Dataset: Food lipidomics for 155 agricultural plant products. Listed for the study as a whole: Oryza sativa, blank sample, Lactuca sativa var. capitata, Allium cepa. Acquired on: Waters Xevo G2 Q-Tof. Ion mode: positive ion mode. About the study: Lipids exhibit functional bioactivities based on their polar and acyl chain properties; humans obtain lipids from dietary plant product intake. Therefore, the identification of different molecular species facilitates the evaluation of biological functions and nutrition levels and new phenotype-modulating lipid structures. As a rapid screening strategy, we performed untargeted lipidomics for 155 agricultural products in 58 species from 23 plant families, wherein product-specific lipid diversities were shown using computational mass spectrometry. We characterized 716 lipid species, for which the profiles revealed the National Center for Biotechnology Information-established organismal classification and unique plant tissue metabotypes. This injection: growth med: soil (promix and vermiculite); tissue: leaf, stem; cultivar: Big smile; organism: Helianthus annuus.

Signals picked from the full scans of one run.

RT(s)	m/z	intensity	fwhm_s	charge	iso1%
4	171.152	3.5e2	3	-	-
4	146.984	5.4e2	2	-	-
5	146.981	5.5e2	2	-	-
5	197.003	3.4e2	2	-	-
6	190.961	5.8e2	6	-	-
6	149.929	5.5e2	2	-	-
7	188.959	6.6e2	2	-	-
7	118.082	4.4e2	2	-	-
8	147.936	5.7e2	2	-	-
9	149.933	8.2e2	7	-	-
9	197.000	6.9e2	2	-	-
10	188.962	6.0e2	2	-	-
10	155.977	3.2e2	1	-	-
11	190.957	4.4e2	2	-	-
11	149.930	6.0e2	1	-	-
11	147.935	6.0e2	3	-	-
11	197.005	3.6e2	4	-	-
12	170.132	5.3e2	3	-	-
12	146.984	4.3e2	2	-	-
12	103.957	3.2e2	2	-	-
13	147.932	6.5e2	3	-	-
13	129.102	3.5e2	2	-	-
14	241.710	4.4e2	1	-	-
14	184.090	6.3e2	4	-	-
15	138.056	9.2e2	4	-	-
15	189.042	8.4e2	5	-	-
15	241.204	7.9e2	2	-	-
15	184.083	7.0e2	4	-	-
16	136.063	1.3e3	5	-	-
16	104.108	1.0e3	3	-	-
16	140.069	4.3e2	3	-	-
17	268.106	1.1e3	5	-	-
19	185.092	1.3e3	15	-	-
19	219.104	1.3e3	10	-	-
19	203.108	8.8e2	18	-	-
19	109.102	6.2e2	16	-	-
19	251.170	6.2e2	10	-	-
19	177.056	5.2e2	22	-	-
19	153.056	4.4e2	8	-	-
22	777.309	1.5e3	11	-	-
22	185.096	1.4e3	11	-	-
22	247.132	1.2e3	15	1	19
22	187.114	1.1e3	13	-	-
22	226.097	9.6e2	9	-	-
22	403.169	8.4e2	10	-	-
22	327.162	7.3e2	15	-	-
22	791.254	6.9e2	14	-	-
22	173.092	6.2e2	9	-	-
22	365.170	6.0e2	11	-	-
22	201.129	5.2e2	15	-	-
22	221.191	3.7e2	10	-	-
24	157.101	1.4e3	13	-	-
24	201.164	1.4e3	11	-	-
24	177.129	1.4e3	9	-	-
24	169.101	1.4e3	11	-	-
24	265.195	1.4e3	14	-	-
24	119.085	1.1e3	11	-	-
24	135.118	1.1e3	15	-	-
24	327.156	1.0e3	14	-	-
24	137.059	9.2e2	21	-	-
24	121.103	8.6e2	10	-	-
24	299.203	6.8e2	13	-	-
24	137.096	6.2e2	15	-	-
24	215.143	5.3e2	13	-	-
24	241.194	5.3e2	13	-	-
24	107.086	5.1e2	10	-	-
26	187.148	1.5e3	14	-	-
26	363.253	1.2e3	9	-	-
26	229.158	1.1e3	13	-	-
26	245.192	9.0e2	11	-	-
26	217.159	6.9e2	10	-	-
26	143.087	6.5e2	17	-	-
26	163.148	5.9e2	11	-	-
26	219.139	4.3e2	10	-	-
28	175.149	1.6e3	7	-	-
28	171.118	1.5e3	14	-	-
28	195.116	1.2e3	8	-	-
28	179.074	1.1e3	14	-	-
28	225.167	1.0e3	10	-	-
28	440.327	7.6e2	9	-	-
28	213.165	7.3e2	16	-	-
28	381.263	6.9e2	9	-	-
28	187.109	5.9e2	7	-	-
28	105.069	5.8e2	9	-	-
28	193.159	3.9e2	13	-	-
28	149.097	3.6e2	18	-	-
28	209.097	3.2e2	10	-	-
29	183.118	9.7e2	15	-	-
29	170.127	5.3e2	21	-	-
29	347.187	4.8e2	10	-	-
29	225.148	4.6e2	5	-	-
29	281.187	4.2e2	13	-	-
31	189.090	1.3e3	8	-	-
31	233.151	1.0e3	13	-	-
31	161.096	5.7e2	13	-	-
32	719.309	1.2e3	6	-	-
32	221.154	7.4e2	5	-	-
32	189.129	7.3e2	7	-	-
32	188.953	6.6e2	10	-	-
32	251.164	6.3e2	9	-	-
32	165.091	5.1e2	18	-	-
32	152.081	3.6e2	6	-	-
33	777.308	1.5e3	11	-	-
33	755.327	8.7e2	5	1	64
33	149.932	5.5e2	8	-	-
34	196.996	4.3e2	5	-	-
35	317.215	4.5e2	6	-	-
36	275.200	1.5e3	12	-	-
36	229.196	6.7e2	5	-	-
36	173.138	3.6e2	2	-	-
36	303.234	9.3e2	6	-	-
36	754.349	3.4e2	7	-	-
36	201.162	7.8e2	2	-	-
36	778.317	4.9e2	7	-	-
36	288.241	4.6e2	3	-	-
36	189.125	4.5e2	4	-	-
36	213.171	4.3e2	3	-	-
37	360.116	1.4e3	7	-	-
37	190.960	5.3e2	23	-	-
37	385.177	5.3e2	2	-	-
37	118.088	4.9e2	3	-	-
37	159.121	4.6e2	2	-	-
37	786.381	3.4e2	4	1	50
37	127.112	3.4e2	15	-	-
37	259.205	3.3e2	2	-	-
37	755.333	1.3e3	5	-	-
37	619.261	7.9e2	1	-	-
37	199.152	5.9e2	7	-	-
37	297.168	5.7e2	1	-	-
37	233.156	4.4e2	3	-	-
37	198.094	3.4e2	2	-	-
37	737.320	1.0e3	11	1	60
37	283.203	9.2e2	4	-	-
37	343.224	9.0e2	4	-	-
37	217.161	3.6e2	7	-	-
37	361.219	3.5e2	1	-	-
37	257.225	5.5e2	3	-	-
37	225.196	5.4e2	4	-	-
37	157.099	4.5e2	2	-	-
37	739.416	3.5e2	3	-	-
38	275.203	1.3e3	2	-	-
38	149.131	4.7e2	2	-	-
38	219.177	4.3e2	2	-	-
38	185.104	4.1e2	2	-	-
38	343.235	7.2e2	4	-	-
38	286.231	7.2e2	2	-	-
38	719.319	6.7e2	2	-	-
39	147.931	1.2e3	1	-	-
39	201.165	8.5e2	2	-	-
39	778.300	7.4e2	3	-	-
39	144.984	5.7e2	2	-	-
39	344.229	4.1e2	2	-	-
39	361.207	3.4e2	2	-	-
39	774.367	6.7e2	3	1	49
39	155.975	3.7e2	3	-	-
39	173.132	6.4e2	4	-	-
39	189.158	4.7e2	3	-	-
39	109.103	3.7e2	2	-	-
39	229.197	7.4e2	5	-	-
39	203.180	5.3e2	3	-	-
39	146.981	3.4e2	2	-	-
40	188.958	4.9e2	13	-	-
40	185.135	4.3e2	3	-	-
40	249.154	4.1e2	2	-	-
40	194.122	3.7e2	2	-	-
40	149.936	3.6e2	3	-	-
40	144.981	6.4e2	2	-	-
40	275.193	4.5e2	3	-	-
40	165.129	3.4e2	2	-	-
40	213.153	9.5e2	3	-	-
40	361.214	4.7e2	2	-	-
40	351.251	4.2e2	1	-	-
40	131.086	3.2e2	2	-	-
41	171.153	5.8e2	2	-	-
41	170.132	4.9e2	3	-	-
41	197.002	3.9e2	2	-	-
41	305.249	8.3e2	4	-	-
41	229.187	6.1e2	3	-	-
41	299.201	5.1e2	3	-	-
41	163.151	4.7e2	3	-	-
41	146.981	4.6e2	6	-	-
41	268.218	4.6e2	2	-	-
41	239.181	4.1e2	2	-	-
41	219.176	3.3e2	3	-	-
41	283.208	1.0e3	4	-	-
41	303.232	9.4e2	6	-	-
41	149.133	6.8e2	4	-	-
41	227.183	6.2e2	2	-	-
41	257.227	5.3e2	3	-	-
41	191.147	3.5e2	3	-	-
42	181.122	7.7e2	2	-	-
42	159.116	7.5e2	5	-	-
42	205.152	5.7e2	2	-	-
42	217.160	5.3e2	2	-	-
42	274.270	4.7e2	2	-	-
42	169.090	4.3e2	1	-	-
42	171.117	4.1e2	1	-	-
42	177.162	3.7e2	3	-	-
42	183.123	3.3e2	2	-	-
42	431.157	8.9e2	3	1	17
